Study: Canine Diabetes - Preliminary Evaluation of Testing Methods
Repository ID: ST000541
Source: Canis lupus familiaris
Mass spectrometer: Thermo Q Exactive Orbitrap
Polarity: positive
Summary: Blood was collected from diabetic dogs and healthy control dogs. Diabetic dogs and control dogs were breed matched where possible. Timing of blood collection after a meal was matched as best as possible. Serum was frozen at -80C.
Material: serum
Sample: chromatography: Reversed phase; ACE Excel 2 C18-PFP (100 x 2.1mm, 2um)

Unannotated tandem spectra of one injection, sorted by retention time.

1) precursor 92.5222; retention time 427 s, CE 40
56.965 [57]
58.961 [77]
60.958 [999]
80.039 [43]
90.020 [49]

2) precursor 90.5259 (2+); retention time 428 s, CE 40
56.965 [999]
58.505 [81]
67.510 [394]
76.515 [506]
79.018 [63]
85.520 [111]
88.023 [127]

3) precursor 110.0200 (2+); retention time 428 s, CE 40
56.965 [60]
72.937 [48]
76.515 [60]
77.999 [49]
87.004 [999]
87.506 [50]
88.004 [43]
96.009 [211]
113.963 [285]
131.974 [203]

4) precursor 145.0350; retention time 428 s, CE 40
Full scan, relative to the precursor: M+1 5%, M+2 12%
56.965 [58]
62.929 [57]
78.997 [80]
84.960 [284]
97.008 [282]
99.003 [40]
102.970 [66]
120.981 [39]
121.966 [83]
122.019 [999]

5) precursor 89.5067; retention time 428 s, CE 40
56.965 [999]
79.018 [94]
87.004 [55]

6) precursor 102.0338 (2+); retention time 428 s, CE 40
56.965 [999]
58.505 [90]
67.510 [450]
76.515 [473]
79.018 [246]
85.521 [89]
88.023 [317]
97.029 [43]

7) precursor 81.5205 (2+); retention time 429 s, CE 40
56.965 [999]
58.505 [47]
59.521 [30]
67.510 [400]
71.029 [114]
76.515 [524]
85.520 [55]

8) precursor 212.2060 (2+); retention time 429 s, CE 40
50.239 [107]
58.066 [999]
59.069 [124]
74.069 [121]
84.960 [578]
88.953 [511]
102.729 [91]
106.963 [141]
284.271 [141]
285.272 [113]

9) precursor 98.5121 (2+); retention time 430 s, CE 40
56.965 [754]
67.510 [213]
72.937 [145]
76.515 [380]
85.521 [157]
87.004 [999]
88.023 [197]
96.009 [284]
113.963 [525]
131.974 [459]

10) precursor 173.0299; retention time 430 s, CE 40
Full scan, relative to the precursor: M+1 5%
71.929 [174]
90.903 [276]
97.008 [105]
99.004 [441]
107.951 [110]
122.019 [999]
125.961 [221]
148.977 [315]
149.941 [197]
150.014 [641]

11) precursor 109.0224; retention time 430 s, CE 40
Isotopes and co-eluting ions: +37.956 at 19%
72.937 [52]
77.999 [42]
86.006 [108]
87.004 [999]
90.948 [37]
96.009 [213]

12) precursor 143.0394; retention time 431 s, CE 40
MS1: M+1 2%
56.965 [317]
78.997 [44]
79.018 [276]
84.960 [999]
88.023 [358]
97.008 [224]
97.029 [47]
102.970 [250]
120.023 [374]
120.981 [132]

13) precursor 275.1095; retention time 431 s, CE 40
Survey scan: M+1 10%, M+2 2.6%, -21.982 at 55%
65.035 [45]
84.960 [116]
88.096 [49]
92.083 [49]
104.988 [51]
112.151 [49]
164.039 [51]
172.198 [46]
217.104 [55]
275.109 [999]

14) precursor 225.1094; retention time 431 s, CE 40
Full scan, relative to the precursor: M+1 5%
53.911 [171]
70.065 [217]
70.993 [189]
84.960 [999]
113.963 [224]
116.972 [271]
131.974 [203]
225.109 [783]

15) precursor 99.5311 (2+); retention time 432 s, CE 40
56.965 [999]
58.505 [66]
67.510 [510]
76.515 [678]
79.018 [230]
85.521 [290]
87.004 [297]
88.023 [300]
113.964 [262]
131.974 [150]

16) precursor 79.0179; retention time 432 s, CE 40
56.965 [999]
58.505 [61]
67.510 [403]
76.515 [533]

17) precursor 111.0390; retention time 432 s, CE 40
56.965 [415]
72.937 [85]
77.013 [77]
79.018 [146]
87.004 [999]
88.004 [140]
88.023 [268]
96.010 [212]
97.010 [213]
106.015 [70]

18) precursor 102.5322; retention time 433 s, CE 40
56.965 [999]
79.018 [224]
88.023 [324]

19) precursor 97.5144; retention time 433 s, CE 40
56.050 [350]
56.965 [468]
72.937 [105]
86.006 [136]
87.004 [999]
90.948 [59]
96.009 [192]

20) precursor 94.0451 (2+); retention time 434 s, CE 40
59.521 [190]
62.024 [36]
68.527 [149]
71.029 [999]
71.530 [146]
72.028 [81]
80.034 [492]
80.535 [82]
100.024 [38]
118.035 [37]

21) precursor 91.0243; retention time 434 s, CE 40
56.965 [999]
79.018 [48]
88.023 [103]

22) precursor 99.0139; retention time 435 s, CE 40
56.965 [999]
57.045 [42]
72.937 [66]
79.018 [194]
87.004 [525]
88.023 [312]
90.947 [37]
96.009 [88]

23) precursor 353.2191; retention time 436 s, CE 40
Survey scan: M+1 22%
72.018 [124]
148.087 [999]
230.139 [789]
231.145 [148]
234.127 [140]
237.750 [140]
273.097 [147]

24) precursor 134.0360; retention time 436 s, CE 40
56.965 [182]
106.065 [999]

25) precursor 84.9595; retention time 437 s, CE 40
56.050 [999]
56.965 [710]
57.034 [122]
68.024 [191]
84.959 [326]

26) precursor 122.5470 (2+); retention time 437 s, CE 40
56.965 [958]
58.505 [99]
67.510 [438]
70.013 [71]
76.515 [499]
79.018 [856]
85.521 [54]
88.023 [999]
88.525 [41]
97.029 [76]

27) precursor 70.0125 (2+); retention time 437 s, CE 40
55.188 [163]
56.965 [999]
64.859 [164]
67.510 [383]
76.515 [330]
111.690 [175]

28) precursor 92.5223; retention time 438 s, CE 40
56.965 [224]
58.961 [92]
60.958 [999]
81.014 [60]

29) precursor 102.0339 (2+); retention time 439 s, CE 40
56.965 [999]
58.505 [96]
60.045 [32]
67.510 [430]
76.515 [563]
79.018 [279]
85.521 [68]
88.023 [399]
97.028 [35]

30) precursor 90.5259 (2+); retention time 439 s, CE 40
56.965 [999]
58.505 [90]
67.510 [355]
76.515 [581]
79.018 [63]
85.521 [103]
88.023 [110]

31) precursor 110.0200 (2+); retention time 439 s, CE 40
56.965 [50]
72.937 [40]
76.515 [52]
77.999 [52]
87.004 [999]
87.506 [51]
88.023 [37]
96.009 [241]
113.963 [293]
131.974 [203]

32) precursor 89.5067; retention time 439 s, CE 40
56.965 [999]
79.018 [96]
87.004 [59]

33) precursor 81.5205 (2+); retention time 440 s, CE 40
56.965 [999]
58.505 [45]
67.510 [345]
68.526 [40]
71.029 [40]
76.515 [566]
85.520 [35]

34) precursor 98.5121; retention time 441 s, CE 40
56.965 [793]
72.937 [197]
77.999 [41]
79.018 [127]
87.004 [999]
88.023 [117]
90.948 [98]
96.009 [277]
97.009 [49]

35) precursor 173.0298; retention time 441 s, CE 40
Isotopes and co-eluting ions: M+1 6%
71.929 [131]
89.940 [112]
90.903 [278]
99.003 [414]
107.951 [139]
122.019 [999]
125.961 [217]
148.977 [407]
149.940 [193]
150.014 [629]

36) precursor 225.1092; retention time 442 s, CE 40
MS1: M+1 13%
84.960 [999]
113.964 [185]
117.980 [186]
119.960 [140]
131.973 [154]
136.076 [165]
146.035 [149]
225.109 [863]

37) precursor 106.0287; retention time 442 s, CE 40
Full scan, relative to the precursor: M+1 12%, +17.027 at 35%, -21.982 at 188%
64.016 [170]
64.955 [999]
92.018 [256]
93.005 [157]

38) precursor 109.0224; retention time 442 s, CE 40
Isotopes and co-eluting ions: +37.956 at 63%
72.937 [38]
77.999 [47]
86.007 [92]
87.004 [999]
90.948 [40]
96.009 [249]

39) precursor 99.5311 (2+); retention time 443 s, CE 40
56.965 [999]
67.510 [472]
76.515 [771]
79.018 [242]
85.521 [253]
87.004 [329]
88.023 [440]
96.010 [181]
113.964 [208]
131.974 [108]

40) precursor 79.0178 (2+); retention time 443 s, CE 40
56.965 [999]
60.045 [39]
61.040 [33]
67.510 [402]
76.515 [370]

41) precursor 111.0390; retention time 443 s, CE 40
56.965 [381]
72.937 [80]
77.013 [115]
79.018 [167]
86.018 [70]
87.004 [999]
88.004 [152]
88.023 [283]
96.009 [235]
97.009 [170]

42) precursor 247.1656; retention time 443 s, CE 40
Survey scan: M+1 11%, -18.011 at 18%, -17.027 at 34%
64.982 [144]
69.916 [134]
79.099 [155]
80.880 [164]
124.087 [999]
155.009 [157]

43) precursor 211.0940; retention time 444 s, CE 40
88.953 [999]
131.851 [473]
151.039 [819]
211.094 [485]

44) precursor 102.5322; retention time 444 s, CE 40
56.965 [999]
79.018 [231]
88.023 [307]
97.028 [44]

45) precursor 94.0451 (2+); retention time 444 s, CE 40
59.521 [207]
68.527 [131]
71.029 [999]
71.530 [174]
72.028 [71]
80.034 [432]
80.535 [59]
81.033 [41]
82.537 [51]
100.024 [38]

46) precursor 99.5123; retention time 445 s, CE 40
56.965 [999]
70.879 [31]
72.937 [61]
77.013 [73]
79.018 [65]
87.004 [376]
88.023 [303]
90.947 [44]
96.010 [68]

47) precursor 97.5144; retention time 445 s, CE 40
56.050 [570]
56.965 [454]
72.937 [131]
74.998 [44]
77.999 [41]
80.013 [33]
86.006 [196]
87.004 [999]
90.948 [51]
96.009 [295]

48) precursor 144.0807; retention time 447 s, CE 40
56.965 [230]
62.929 [237]
79.018 [136]
84.960 [810]
88.023 [184]
97.008 [316]
102.970 [212]
121.966 [356]
122.019 [999]
144.081 [590]

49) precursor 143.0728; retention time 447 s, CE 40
56.965 [405]
78.997 [51]
79.018 [317]
84.960 [999]
88.023 [467]
97.008 [220]
102.970 [284]
120.023 [333]
120.981 [124]
143.073 [331]

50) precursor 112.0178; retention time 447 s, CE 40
56.965 [999]
77.013 [289]
79.018 [120]
86.018 [131]
88.004 [154]
88.023 [333]
89.002 [120]
97.010 [456]
98.007 [394]

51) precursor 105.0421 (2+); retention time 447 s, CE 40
56.965 [214]
58.065 [189]
60.958 [999]
64.955 [68]
69.506 [501]
76.515 [58]
78.512 [488]
81.014 [227]
90.020 [205]
105.045 [68]

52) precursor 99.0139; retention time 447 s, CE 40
56.965 [999]
79.018 [105]
87.004 [473]
88.023 [308]
96.009 [207]
97.010 [53]

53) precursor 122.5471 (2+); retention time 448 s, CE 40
56.965 [892]
58.505 [95]
67.510 [443]
70.013 [72]
76.515 [452]
79.018 [813]
85.521 [52]
88.023 [999]
88.525 [41]
97.029 [81]

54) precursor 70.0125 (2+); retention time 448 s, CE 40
56.965 [999]
67.118 [217]
67.510 [295]
90.125 [217]
90.320 [227]
109.834 [225]
114.605 [234]
122.598 [244]

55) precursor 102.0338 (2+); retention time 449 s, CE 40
56.965 [999]
58.505 [62]
60.045 [37]
67.510 [383]
76.515 [521]
79.018 [276]
85.521 [67]
88.023 [370]
97.029 [31]

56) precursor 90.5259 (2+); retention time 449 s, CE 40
56.965 [999]
58.505 [69]
67.510 [506]
76.515 [508]
79.018 [95]
85.521 [107]
88.023 [100]

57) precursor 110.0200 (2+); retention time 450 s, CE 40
56.965 [45]
72.937 [46]
76.515 [48]
77.999 [56]
87.004 [999]
87.506 [50]
96.009 [264]
97.010 [39]
113.963 [300]
131.974 [210]

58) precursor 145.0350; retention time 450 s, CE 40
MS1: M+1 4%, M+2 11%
56.965 [45]
62.929 [177]
78.997 [68]
84.960 [259]
91.054 [53]
97.008 [298]
102.970 [70]
118.065 [46]
121.966 [289]
122.019 [999]

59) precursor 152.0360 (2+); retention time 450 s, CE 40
56.965 [611]
88.004 [644]
97.010 [421]
99.513 [999]
100.024 [425]
105.004 [539]
118.035 [320]
128.019 [331]
129.020 [401]
282.326 [329]

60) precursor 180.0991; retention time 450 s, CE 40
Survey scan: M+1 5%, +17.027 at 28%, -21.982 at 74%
54.947 [68]
56.965 [999]
64.886 [65]
84.960 [115]
111.968 [284]
120.083 [72]
129.979 [103]
139.982 [68]
157.994 [65]

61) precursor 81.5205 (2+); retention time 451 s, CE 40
56.965 [999]
58.505 [53]
59.521 [40]
67.510 [475]
71.029 [68]
76.515 [532]
85.520 [78]
85.924 [34]

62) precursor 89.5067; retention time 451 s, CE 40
56.965 [999]
72.081 [36]
79.018 [78]
87.004 [46]

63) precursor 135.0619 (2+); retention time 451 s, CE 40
56.116 [149]
56.965 [999]
67.113 [151]
71.029 [166]
73.065 [338]
112.046 [681]
114.263 [156]
115.549 [146]
121.051 [225]
161.740 [165]

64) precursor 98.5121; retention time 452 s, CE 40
56.965 [690]
71.049 [46]
72.937 [200]
79.018 [113]
87.004 [999]
88.023 [156]
90.948 [136]
96.009 [251]

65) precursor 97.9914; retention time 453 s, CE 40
56.050 [224]
56.965 [312]
72.937 [158]
87.004 [999]
90.948 [99]
96.010 [276]

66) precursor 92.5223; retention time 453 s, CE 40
58.961 [97]
59.961 [78]
60.958 [999]
69.507 [764]
72.669 [81]
78.512 [704]
87.517 [106]

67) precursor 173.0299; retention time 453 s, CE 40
122.019 [35]
128.049 [188]
146.060 [999]

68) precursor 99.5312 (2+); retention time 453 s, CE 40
56.965 [999]
67.510 [306]
76.515 [590]
79.018 [191]
85.520 [220]
87.004 [231]
88.004 [75]
88.023 [265]
113.964 [80]
131.974 [83]

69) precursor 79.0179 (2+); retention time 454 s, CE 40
56.965 [999]
58.505 [81]
60.045 [31]
67.510 [349]
76.515 [490]

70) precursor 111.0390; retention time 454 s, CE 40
56.965 [410]
72.937 [85]
77.013 [49]
79.018 [106]
86.018 [80]
87.004 [999]
88.004 [142]
88.023 [178]
96.009 [292]
97.010 [163]

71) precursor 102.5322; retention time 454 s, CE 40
56.965 [999]
79.018 [194]
88.023 [347]
97.028 [34]

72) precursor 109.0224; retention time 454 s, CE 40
72.937 [48]
77.999 [31]
86.006 [108]
87.004 [999]
90.948 [34]
96.009 [250]

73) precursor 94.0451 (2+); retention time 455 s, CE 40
59.521 [221]
62.024 [39]
68.527 [138]
71.029 [999]
71.530 [118]
72.028 [74]
80.034 [511]
80.535 [77]
81.033 [51]
82.537 [48]

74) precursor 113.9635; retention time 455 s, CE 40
69.070 [80]
71.029 [999]
72.937 [185]
73.047 [71]
80.034 [594]
90.947 [103]
91.001 [58]
91.057 [258]

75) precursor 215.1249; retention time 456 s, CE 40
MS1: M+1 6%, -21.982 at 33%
88.933 [118]
92.081 [174]
139.105 [131]
151.938 [242]
215.126 [999]

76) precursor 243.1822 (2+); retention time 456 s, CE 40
62.043 [613]
65.586 [644]
92.082 [767]
102.091 [999]
133.350 [677]
157.489 [716]
193.140 [817]
260.893 [662]
313.066 [678]
334.816 [677]

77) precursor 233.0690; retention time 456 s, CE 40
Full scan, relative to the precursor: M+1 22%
56.965 [301]
71.887 [253]
77.881 [280]
84.044 [999]
84.960 [411]
102.055 [301]
130.051 [405]
170.882 [351]

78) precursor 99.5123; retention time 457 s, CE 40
56.965 [999]
79.018 [251]
86.018 [79]
87.004 [318]
88.023 [185]
96.010 [104]

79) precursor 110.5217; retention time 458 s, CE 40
56.965 [228]
72.937 [86]
79.018 [75]
87.004 [999]
88.004 [100]
88.023 [145]
90.948 [33]
96.009 [346]
97.009 [122]
97.029 [32]

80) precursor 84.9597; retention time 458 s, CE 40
51.031 [173]
56.050 [999]
56.965 [947]
67.054 [145]
84.959 [538]

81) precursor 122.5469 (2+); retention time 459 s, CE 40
56.965 [919]
58.505 [92]
67.510 [410]
70.013 [81]
76.515 [453]
79.018 [829]
85.521 [50]
88.023 [999]
88.525 [43]
97.029 [75]

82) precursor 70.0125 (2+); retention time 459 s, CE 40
51.242 [512]
56.965 [999]
57.213 [430]
58.504 [481]
67.218 [413]
67.510 [495]
76.515 [464]
82.027 [428]
82.148 [489]

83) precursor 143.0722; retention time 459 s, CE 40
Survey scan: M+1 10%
56.965 [265]
62.929 [156]
79.018 [218]
84.960 [749]
88.023 [293]
97.008 [299]
102.970 [217]
120.981 [127]
121.966 [242]
122.019 [999]

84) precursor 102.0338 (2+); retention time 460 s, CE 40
56.965 [999]
58.505 [74]
60.045 [44]
67.510 [426]
76.515 [505]
79.018 [255]
85.521 [76]
88.023 [347]
97.028 [34]

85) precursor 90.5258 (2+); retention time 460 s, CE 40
56.965 [999]
58.505 [82]
67.510 [447]
76.515 [476]
79.018 [65]
85.520 [84]
88.023 [94]

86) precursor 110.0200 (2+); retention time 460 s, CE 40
56.965 [52]
72.937 [46]
76.515 [45]
77.999 [43]
87.004 [999]
87.506 [40]
96.009 [222]
98.512 [37]
113.963 [254]
131.974 [202]

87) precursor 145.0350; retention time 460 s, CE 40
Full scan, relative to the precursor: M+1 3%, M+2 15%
56.965 [49]
62.929 [166]
78.997 [68]
84.960 [178]
97.008 [284]
99.003 [37]
102.970 [58]
120.981 [40]
121.966 [193]
122.019 [999]

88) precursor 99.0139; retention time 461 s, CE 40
56.965 [999]
60.045 [84]
72.937 [125]
87.004 [659]
88.023 [421]
96.009 [130]
97.009 [90]

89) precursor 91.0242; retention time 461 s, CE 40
56.965 [999]
79.018 [74]
88.023 [88]

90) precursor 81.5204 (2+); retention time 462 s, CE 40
51.512 [35]
56.965 [999]
58.505 [47]
62.708 [35]
67.510 [393]
71.029 [67]
72.355 [41]
76.515 [665]
88.023 [44]
129.596 [38]

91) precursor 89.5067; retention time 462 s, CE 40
56.965 [999]
72.081 [47]
74.975 [31]
79.018 [102]
87.004 [67]

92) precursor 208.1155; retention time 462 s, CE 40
56.965 [72]
84.960 [999]
102.970 [209]
119.071 [44]
120.981 [86]
143.997 [124]
147.066 [84]
162.007 [34]
191.089 [57]

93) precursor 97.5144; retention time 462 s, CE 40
56.050 [841]
56.965 [571]
72.937 [61]
74.998 [52]
80.092 [37]
86.006 [73]
87.004 [999]
90.948 [60]
96.009 [180]

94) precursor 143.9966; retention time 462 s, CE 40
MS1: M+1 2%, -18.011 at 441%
56.965 [413]
62.929 [143]
79.018 [299]
84.960 [999]
88.023 [396]
97.008 [309]
102.970 [298]
120.023 [163]
121.966 [252]
122.019 [743]

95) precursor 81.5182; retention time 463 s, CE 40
56.965 [999]
71.029 [91]
79.018 [83]

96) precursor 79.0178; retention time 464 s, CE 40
56.965 [999]
58.505 [40]
60.045 [62]
61.040 [39]
67.510 [485]
71.044 [35]
76.515 [583]
79.022 [33]

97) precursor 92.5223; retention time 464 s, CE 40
53.657 [88]
58.961 [90]
59.961 [91]
60.958 [999]
69.506 [179]
73.277 [86]
76.115 [87]
78.512 [463]
87.517 [128]

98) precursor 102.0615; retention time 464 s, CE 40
56.965 [999]
60.045 [38]
79.018 [257]
88.023 [339]
97.028 [37]

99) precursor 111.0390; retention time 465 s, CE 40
56.965 [387]
72.937 [107]
77.013 [137]
79.018 [49]
87.004 [999]
88.004 [126]
88.023 [234]
96.009 [256]
97.009 [166]
108.958 [35]

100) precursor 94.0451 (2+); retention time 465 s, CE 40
59.521 [175]
68.527 [151]
71.029 [999]
71.530 [130]
72.028 [83]
80.034 [516]
80.535 [68]
81.033 [43]
82.537 [46]
100.024 [48]
